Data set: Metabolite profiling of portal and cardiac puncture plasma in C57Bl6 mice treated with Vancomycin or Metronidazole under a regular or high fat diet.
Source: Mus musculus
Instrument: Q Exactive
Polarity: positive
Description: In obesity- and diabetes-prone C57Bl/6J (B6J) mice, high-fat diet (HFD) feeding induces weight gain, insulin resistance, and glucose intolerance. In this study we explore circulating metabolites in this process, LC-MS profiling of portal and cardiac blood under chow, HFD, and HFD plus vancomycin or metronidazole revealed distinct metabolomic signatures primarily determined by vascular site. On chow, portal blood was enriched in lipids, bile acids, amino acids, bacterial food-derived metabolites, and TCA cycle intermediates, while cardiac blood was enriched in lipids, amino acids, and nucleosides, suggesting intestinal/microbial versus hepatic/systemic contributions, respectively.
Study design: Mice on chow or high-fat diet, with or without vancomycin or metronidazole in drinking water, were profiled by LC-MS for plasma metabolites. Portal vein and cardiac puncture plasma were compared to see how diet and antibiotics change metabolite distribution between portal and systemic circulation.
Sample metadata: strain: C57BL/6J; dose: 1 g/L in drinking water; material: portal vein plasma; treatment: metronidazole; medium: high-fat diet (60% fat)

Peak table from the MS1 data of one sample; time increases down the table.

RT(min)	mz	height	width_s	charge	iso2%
4.26	216.085	3.0e6	10	-	-
4.26	159.028	2.4e6	8	-	-
4.26	711.063	1.6e6	33	-	-
4.26	204.086	1.3e6	10	1	-
4.26	202.070	1.1e6	10	1	-
4.26	444.054	1.0e6	31	-	-
4.26	717.055	8.8e5	30	-	-
4.26	336.050	8.2e5	30	-	-
4.26	198.075	7.2e5	9	1	-
4.26	144.065	6.6e5	10	-	-
4.26	342.042	5.6e5	30	-	-
4.26	217.103	5.1e5	7	-	-
4.26	248.093	4.8e5	8	1	-
4.26	95.012	4.5e5	6	-	-
4.26	180.101	4.2e5	7	-	-
4.26	391.050	4.0e5	32	-	-
4.26	287.042	3.8e5	28	-	-
4.26	264.088	3.6e5	9	-	-
4.26	189.061	3.1e5	9	-	-
4.26	123.007	3.1e5	5	-	-
4.26	290.121	2.7e5	10	-	-
4.26	250.986	2.6e5	18	-	-
4.26	200.054	2.5e5	6	-	-
4.26	395.045	2.2e5	28	-	-
4.27	212.148	4.0e5	11	1	-
4.27	74.096	1.6e6	1	-	-
4.27	340.045	1.3e6	31	-	-
4.27	85.028	8.8e5	9	1	-
4.27	246.078	8.1e5	8	-	-
4.27	155.044	7.0e5	7	-	-
4.27	179.044	5.4e5	8	1	-
4.27	393.048	3.9e5	31	-	-
4.27	271.090	3.1e5	10	-	-
4.29	209.054	2.0e6	8	-	-
4.29	338.047	1.5e6	31	-	-
4.29	126.054	2.3e5	5	-	-
4.29	169.028	2.3e5	1	-	-
4.30	138.054	1.1e6	9	-	-
4.30	186.075	9.1e5	9	-	-
4.30	154.060	6.9e5	10	-	-
4.30	168.065	3.5e5	9	1	-
4.30	137.045	2.5e5	10	-	-
4.30	397.924	3.0e5	7	-	-
4.30	86.096	2.3e5	2	-	-
4.31	285.045	5.5e5	29	-	-
4.31	169.027	3.1e5	3	-	-
4.31	286.074	1.4e6	8	1	4
4.31	286.101	3.6e5	10	-	-
4.31	242.064	4.0e5	9	-	-
4.33	152.070	3.2e5	7	-	-
4.33	74.096	2.0e6	5	-	-
4.33	176.054	6.9e5	11	-	-
4.33	166.085	3.2e5	7	-	-
4.34	550.402	4.5e5	11	2	-
4.34	100.075	4.2e5	8	-	-
4.34	224.127	3.5e5	7	-	-
4.34	579.422	2.6e5	10	-	-
4.34	141.040	2.7e5	9	-	-
4.35	186.061	6.5e5	9	1	-
4.35	463.340	1.2e6	10	-	-
4.35	492.361	1.1e6	11	-	-
4.35	158.044	4.4e5	10	1	-
4.36	210.061	2.8e6	8	1	-
4.36	179.039	4.9e5	28	-	-
4.36	521.883	4.8e5	11	2	-
4.36	434.820	4.6e5	10	-	-
4.37	170.032	7.8e5	9	1	-
4.37	118.086	4.0e5	5	-	-
4.37	130.060	1.1e6	3	-	-
4.37	434.319	9.0e5	11	-	-
4.37	521.382	7.9e5	10	-	-
4.37	127.111	4.0e5	12	-	-
4.37	171.039	3.0e5	9	-	-
4.37	283.173	2.9e5	58	-	-
4.38	463.841	5.9e5	11	-	-
4.39	222.147	4.7e5	6	1	-
4.39	113.034	3.3e5	8	-	-
4.39	133.049	2.6e5	8	-	-
4.39	261.088	4.8e5	12	1	-
4.39	262.072	2.9e5	21	-	-
4.40	270.189	7.4e5	5	1	-
4.40	150.091	4.4e5	4	-	-
4.40	169.043	3.1e5	2	-	-
4.40	253.163	1.8e6	6	1	-
4.40	130.060	1.2e6	3	1	-
4.40	492.862	6.2e5	11	-	-
4.40	177.042	4.8e5	29	-	-
4.40	239.064	2.4e5	8	-	-
4.40	263.101	2.3e5	11	-	-
4.40	74.096	2.3e6	3	-	-
4.40	302.068	1.4e6	10	1	-
4.40	275.144	2.7e5	5	-	-
4.40	330.138	2.5e5	9	-	-
4.40	295.090	2.3e5	7	1	-
4.41	301.072	3.5e5	9	-	-
4.41	502.356	2.4e5	8	-	-
4.41	130.158	1.5e6	20	-	-
4.41	102.066	6.2e5	1	-	-
4.42	386.272	6.6e5	10	1	-
4.42	311.204	5.5e5	6	1	-
